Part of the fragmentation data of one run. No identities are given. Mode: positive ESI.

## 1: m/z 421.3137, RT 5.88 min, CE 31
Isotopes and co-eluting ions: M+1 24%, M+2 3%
strong (>30%): 376.2563 377.2591
medium (5-30%): 209.1245 292.1977 293.1841 302.1823
weak (<5%): 218.1261 303.1880

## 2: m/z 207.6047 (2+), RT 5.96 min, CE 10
strong (>30%): 207.6041
medium (5-30%): 106.0625 125.0679 149.9370 177.0869 178.5833 200.1056 200.6183 330.1472
weak (<5%): 246.0853

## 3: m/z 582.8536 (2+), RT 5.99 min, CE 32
strong (>30%): 395.2289
medium (5-30%): 395.7293
weak (<5%): 414.2005

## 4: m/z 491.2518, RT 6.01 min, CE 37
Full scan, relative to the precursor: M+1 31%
strong (>30%): 107.0831 109.0611 114.0654 116.0686 162.0188 173.0775 271.2005 285.0915 313.2103 376.2524

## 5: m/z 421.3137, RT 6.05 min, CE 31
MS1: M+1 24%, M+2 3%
strong (>30%): 376.2566 377.2597
medium (5-30%): 209.1260 292.1979 293.1809 302.1817
weak (<5%): 275.1726 294.1836 303.1851

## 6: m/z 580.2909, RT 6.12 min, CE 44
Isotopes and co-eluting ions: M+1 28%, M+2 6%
strong (>30%): 155.0677 160.9333 173.0768 217.0413 217.0625 217.1056 218.1059 235.0505 293.1806 415.2520

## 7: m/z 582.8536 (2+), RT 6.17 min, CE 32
strong (>30%): 395.2292
medium (5-30%): 173.0791 395.7309 414.2015
weak (<5%): 217.1043 302.1872 580.1946

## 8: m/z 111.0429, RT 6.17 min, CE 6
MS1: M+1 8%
strong (>30%): 111.0425
weak (<5%): 110.0581 111.0791 111.0907

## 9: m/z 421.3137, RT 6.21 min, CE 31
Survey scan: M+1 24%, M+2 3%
strong (>30%): 376.2563 377.2596
medium (5-30%): 209.1262 292.1981 293.1840 302.1834
weak (<5%): 294.1845

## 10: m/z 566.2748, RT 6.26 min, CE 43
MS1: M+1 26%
strong (>30%): 111.0428 119.0823 155.0680
medium (5-30%): 100.9876 101.0581 133.0800 135.0788 161.0923 161.1293 217.1047

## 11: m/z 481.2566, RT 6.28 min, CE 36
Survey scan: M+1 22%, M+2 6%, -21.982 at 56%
strong (>30%): 479.2784 481.2567
medium (5-30%): 125.0562 199.0137 316.7966 479.2431
weak (<5%): 122.0256 183.0462 184.0319 214.1165

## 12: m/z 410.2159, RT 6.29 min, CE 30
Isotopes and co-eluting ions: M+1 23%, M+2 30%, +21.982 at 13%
strong (>30%): 326.1575 377.2586 410.2162
medium (5-30%): 243.0880 302.1827 303.1868 327.1616 336.1454 376.2550 378.2616

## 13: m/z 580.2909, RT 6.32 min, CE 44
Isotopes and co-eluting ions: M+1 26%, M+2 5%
strong (>30%): 101.0572 111.0429 155.0717 156.0709 173.0703 191.0322 235.0515 304.9532 407.1222 451.1595

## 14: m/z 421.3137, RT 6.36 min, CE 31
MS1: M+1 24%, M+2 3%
strong (>30%): 376.2557 377.2597
medium (5-30%): 209.1249 275.1745 292.1987 293.1820 302.1828
weak (<5%): 303.1851 358.2430

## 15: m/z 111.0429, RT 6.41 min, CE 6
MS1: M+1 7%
strong (>30%): 111.0428
weak (<5%): 110.0583 111.0791

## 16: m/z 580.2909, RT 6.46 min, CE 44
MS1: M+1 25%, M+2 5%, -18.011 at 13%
strong (>30%): 155.0667 173.0777 192.8373 217.1077 235.0558
medium (5-30%): 171.0591 233.0685 407.1222

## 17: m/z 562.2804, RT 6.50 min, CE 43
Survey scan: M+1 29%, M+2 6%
strong (>30%): 155.0697 155.0848 173.0785 208.0909 219.1040 221.0596 232.0915 369.1704 389.0913 395.2224

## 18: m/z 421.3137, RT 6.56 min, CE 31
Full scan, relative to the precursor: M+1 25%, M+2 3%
strong (>30%): 376.2565 377.2586
medium (5-30%): 209.1234 293.1860 302.1820
weak (<5%): 275.1729 292.2018

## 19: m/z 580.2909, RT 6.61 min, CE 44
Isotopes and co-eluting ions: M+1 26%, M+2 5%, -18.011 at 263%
strong (>30%): 101.0568 133.0496 155.0691 173.0732 179.0489 217.0420 235.0452 273.0594 274.1387 275.1129

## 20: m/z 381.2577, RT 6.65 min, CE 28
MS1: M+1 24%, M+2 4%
strong (>30%): 171.0602 173.0762 381.2573
medium (5-30%): 172.0608
weak (<5%): 100.9560 101.0581 109.0995 222.1309 238.8498 278.1176

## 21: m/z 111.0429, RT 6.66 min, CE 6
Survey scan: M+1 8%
strong (>30%): 111.0424
medium (5-30%): 110.0651
weak (<5%): 110.0032 110.0835 111.0798

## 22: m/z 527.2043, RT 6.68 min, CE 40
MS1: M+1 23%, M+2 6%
strong (>30%): 101.0578 155.0683 169.0453 183.0589 187.0920 229.9002 341.1175 527.2065
medium (5-30%): 355.1295 525.2878

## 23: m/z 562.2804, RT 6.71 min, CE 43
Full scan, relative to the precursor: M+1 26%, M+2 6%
strong (>30%): 103.0704 133.0837 155.0647 395.2281
medium (5-30%): 142.9445 173.0900

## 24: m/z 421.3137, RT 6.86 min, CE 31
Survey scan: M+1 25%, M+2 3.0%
strong (>30%): 376.2551 377.2586
medium (5-30%): 209.1254 292.2002 293.1825 302.1820 303.1839
weak (<5%): 376.2225

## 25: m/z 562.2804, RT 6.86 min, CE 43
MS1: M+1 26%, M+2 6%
strong (>30%): 111.0393 117.0565 123.1143 155.0679 173.0786 205.1173 215.0611 229.0297 404.2754
medium (5-30%): 132.9827

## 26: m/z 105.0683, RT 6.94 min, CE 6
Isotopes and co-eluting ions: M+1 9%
strong (>30%): 105.0689
medium (5-30%): 103.0523

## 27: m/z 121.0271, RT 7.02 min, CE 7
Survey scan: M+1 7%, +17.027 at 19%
strong (>30%): 121.0265
weak (<5%): 103.0489

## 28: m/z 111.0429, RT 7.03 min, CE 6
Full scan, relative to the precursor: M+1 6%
strong (>30%): 111.0421
weak (<5%): 110.0668 110.9953 111.0100 111.0834

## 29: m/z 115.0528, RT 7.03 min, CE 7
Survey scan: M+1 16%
strong (>30%): 115.0527
weak (<5%): 113.9611

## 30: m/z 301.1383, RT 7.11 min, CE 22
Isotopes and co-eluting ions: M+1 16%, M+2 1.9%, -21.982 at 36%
strong (>30%): 117.0643 123.1242 186.8204 189.1602 191.1675 211.1073 254.1850 301.1418
medium (5-30%): 149.1316 157.0981

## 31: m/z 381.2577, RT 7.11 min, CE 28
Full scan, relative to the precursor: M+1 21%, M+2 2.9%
strong (>30%): 171.0601 173.0777 381.2566
medium (5-30%): 134.1004 187.1442 204.9380 261.0370 349.1473
weak (<5%): 209.1471 339.2270

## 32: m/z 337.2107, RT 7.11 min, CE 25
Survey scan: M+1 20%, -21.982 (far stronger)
strong (>30%): 126.0903 127.0347 198.0566 292.0830 321.1013

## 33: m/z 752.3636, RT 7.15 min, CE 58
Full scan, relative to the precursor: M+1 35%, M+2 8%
strong (>30%): 376.2498
medium (5-30%): 164.9165 220.9073 313.2124 327.0514 344.1284 376.2903 377.1353 378.1208 440.0182

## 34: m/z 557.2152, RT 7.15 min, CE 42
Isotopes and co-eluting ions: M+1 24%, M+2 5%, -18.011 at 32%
strong (>30%): 155.0681 164.9169 173.0797 213.0710 217.1045 341.1184 385.1406 557.2147
medium (5-30%): 169.0439 239.0848

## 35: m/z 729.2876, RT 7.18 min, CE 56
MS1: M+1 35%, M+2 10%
strong (>30%): 155.0682 173.0771 213.0691 341.1191
medium (5-30%): 156.0715 173.0882 217.1048 385.1468 411.1530 513.1857

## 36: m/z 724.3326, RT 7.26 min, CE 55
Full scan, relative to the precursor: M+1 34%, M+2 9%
strong (>30%): 111.0423 155.0684 173.0791 217.1043
medium (5-30%): 101.0582
weak (<5%): 137.0047 345.1525

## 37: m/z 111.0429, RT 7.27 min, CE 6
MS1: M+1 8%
strong (>30%): 111.0423
weak (<5%): 110.0032 110.0726 111.0769 111.1016 111.1385

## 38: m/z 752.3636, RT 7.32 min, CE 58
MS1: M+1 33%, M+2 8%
strong (>30%): 111.0431 155.0459 155.0718 173.0785 217.0420 235.0505 298.0954 345.1502 473.3136
medium (5-30%): 390.1224

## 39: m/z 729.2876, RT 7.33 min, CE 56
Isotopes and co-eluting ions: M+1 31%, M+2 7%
strong (>30%): 111.0426 155.0679 169.0421 173.0788 177.0461 217.1040
medium (5-30%): 111.0794 233.0260 385.1426 539.2084

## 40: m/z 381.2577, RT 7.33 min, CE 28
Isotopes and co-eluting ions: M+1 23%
strong (>30%): 171.0611 173.0751 381.2563
medium (5-30%): 109.0959 112.0766 126.0189 136.0851 155.0677 160.9908 305.1721

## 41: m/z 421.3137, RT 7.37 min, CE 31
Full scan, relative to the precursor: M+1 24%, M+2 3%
strong (>30%): 376.2565 377.2594
medium (5-30%): 209.1245 292.1992 293.1831 302.1825
weak (<5%): 107.0826 294.1867 303.1856 358.2452

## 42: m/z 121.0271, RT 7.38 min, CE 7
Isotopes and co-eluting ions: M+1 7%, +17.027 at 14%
strong (>30%): 121.0272
weak (<5%): 106.0702

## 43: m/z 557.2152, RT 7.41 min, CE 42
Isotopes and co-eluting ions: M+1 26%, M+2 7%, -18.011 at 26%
strong (>30%): 125.0564 155.0683 173.0785 213.0703 217.1023 341.1180 385.1395 411.1542 424.2195 557.2120

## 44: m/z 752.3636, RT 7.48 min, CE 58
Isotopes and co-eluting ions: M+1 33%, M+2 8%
strong (>30%): 111.0432 117.0452 155.0675 173.0788 199.1314 275.1700 526.2054
medium (5-30%): 217.0420 361.0923 363.1059

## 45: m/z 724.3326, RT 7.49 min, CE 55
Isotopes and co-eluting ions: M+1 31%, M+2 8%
strong (>30%): 111.0413 155.0677 173.0791 217.1030
medium (5-30%): 101.0576 127.0750 345.1517 471.2506
weak (<5%): 389.1737

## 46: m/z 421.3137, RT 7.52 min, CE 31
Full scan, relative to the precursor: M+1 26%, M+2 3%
strong (>30%): 376.2547 377.2579
medium (5-30%): 292.1975 293.1814 302.1827
weak (<5%): 209.1260

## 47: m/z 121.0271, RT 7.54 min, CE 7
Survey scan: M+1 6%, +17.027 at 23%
strong (>30%): 121.0266
weak (<5%): 119.3700

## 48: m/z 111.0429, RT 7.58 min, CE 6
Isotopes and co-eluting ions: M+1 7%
strong (>30%): 111.0425
medium (5-30%): 111.0795
weak (<5%): 110.0584 110.0781 111.0184

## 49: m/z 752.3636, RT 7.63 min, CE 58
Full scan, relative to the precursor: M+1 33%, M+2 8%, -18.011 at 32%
strong (>30%): 155.0721 173.0782 217.1035 292.1961 376.2551 535.1762
medium (5-30%): 133.0951 235.0558 305.0875 357.1842

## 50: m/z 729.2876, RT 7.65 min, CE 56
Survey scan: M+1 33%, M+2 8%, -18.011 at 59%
strong (>30%): 111.0424 125.0404 155.0683 173.0795 217.1038 304.0843 341.1183 385.1389 513.1942
medium (5-30%): 239.0834

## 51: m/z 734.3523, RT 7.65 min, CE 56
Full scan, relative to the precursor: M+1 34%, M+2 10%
strong (>30%): 102.0516 113.0594 121.9868 153.0892 156.0710 214.2518 319.9517 367.1253 418.1937 635.2634

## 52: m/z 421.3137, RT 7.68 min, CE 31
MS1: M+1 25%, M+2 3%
strong (>30%): 376.2548 377.2591
medium (5-30%): 209.1269 292.1991 293.1807 302.1817 358.2464
weak (<5%): 132.0445 294.1864 303.1851

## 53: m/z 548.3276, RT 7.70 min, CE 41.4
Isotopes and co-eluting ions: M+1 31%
strong (>30%): 101.0949 107.0689 132.0449 173.0783 182.0413 196.8624 219.1716 269.1230 313.1138
medium (5-30%): 488.2640

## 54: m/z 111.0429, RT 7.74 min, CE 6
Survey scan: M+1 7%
strong (>30%): 111.0427
weak (<5%): 110.0590 111.0796

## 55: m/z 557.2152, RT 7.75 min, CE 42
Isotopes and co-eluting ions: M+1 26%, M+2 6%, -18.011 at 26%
strong (>30%): 101.0576 111.0763 155.0688 173.0786 195.0593 213.0711 217.1042 341.1146 385.1389
medium (5-30%): 557.2075

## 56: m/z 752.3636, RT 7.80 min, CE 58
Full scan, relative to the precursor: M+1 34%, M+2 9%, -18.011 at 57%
strong (>30%): 107.0825 155.0685 173.0797 196.9755 218.1046 750.3243
medium (5-30%): 163.1143 201.0551 231.1247 302.0590

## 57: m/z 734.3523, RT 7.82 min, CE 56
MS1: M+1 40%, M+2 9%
strong (>30%): 109.0592 114.0534 127.0817 155.0676 156.0722 213.0733 246.8946 412.1581 415.2291 537.1586

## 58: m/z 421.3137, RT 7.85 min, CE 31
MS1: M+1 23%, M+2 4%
strong (>30%): 376.2556 377.2595
medium (5-30%): 125.0691 209.1255 292.1997 293.1828 293.1992 302.1827
weak (<5%): 218.1256 359.2493

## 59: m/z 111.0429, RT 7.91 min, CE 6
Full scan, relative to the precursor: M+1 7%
strong (>30%): 111.0421
weak (<5%): 110.0032 110.0593 111.0798

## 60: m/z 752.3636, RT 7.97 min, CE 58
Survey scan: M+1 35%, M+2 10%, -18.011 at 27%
strong (>30%): 105.0683 107.0068 115.0456 155.0702 182.1141 189.9684 256.8609 376.2506 450.3536 452.3513

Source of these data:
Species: Homo sapiens
Instrument: Agilent 6550 QTOF
Material: follicular fluid
Method: RPLC positive mode
Sample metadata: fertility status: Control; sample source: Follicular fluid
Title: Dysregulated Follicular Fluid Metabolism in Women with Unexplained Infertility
